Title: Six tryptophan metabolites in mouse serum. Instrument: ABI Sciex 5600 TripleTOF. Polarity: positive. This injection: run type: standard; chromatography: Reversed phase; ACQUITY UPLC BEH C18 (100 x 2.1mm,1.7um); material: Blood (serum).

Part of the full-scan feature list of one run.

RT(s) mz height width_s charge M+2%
901 309.1349 1.1e3 13 - -
901 126.9620 8.7e2 26 - -
901 79.9966 1.7e2 13 - -
904 319.1624 1.1e3 28 - -
904 772.6367 1.0e3 26 - -
904 447.2667 9.8e2 13 - -
904 60.0439 7.9e2 13 - -
909 384.2492 8.4e2 28 - -
909 99.9683 5.5e2 26 - -
912 85.9407 8.1e2 18 - -
912 798.6189 7.8e2 16 - -
914 421.2647 7.9e2 18 - -
914 217.1049 7.1e2 18 - -
914 162.0754 3.0e2 23 - -
917 353.1583 1.2e3 26 - -
917 409.2584 1.1e3 16 - -
917 408.7542 9.5e2 21 - -
917 850.5475 8.5e2 10 - -
917 822.0746 7.0e2 23 - -
922 797.7504 9.0e2 13 3 -
925 339.1603 1.2e3 39 - -
925 469.1862 9.2e2 10 - -
925 407.7597 9.2e2 26 - -
927 126.9578 1.0e3 23 - -
930 184.9848 6.4e2 23 - -
932 424.2641 6.6e2 21 - -
935 907.5726 9.1e2 13 - -
935 759.6077 7.0e2 21 - -
935 115.9633 5.5e2 13 - -
935 97.9989 3.3e2 47 - -
935 87.9376 1.7e2 18 - -
938 228.1951 1.2e3 31 - -
938 864.5054 1.0e3 28 - -
940 721.5924 1.1e3 13 - -
940 384.3268 8.7e2 21 - -
943 397.8308 9.6e2 26 - -
945 341.1713 1.1e3 26 - -
945 744.5452 1.1e3 23 - -
945 243.8826 1.0e3 23 - -
945 441.2103 9.3e2 26 - -
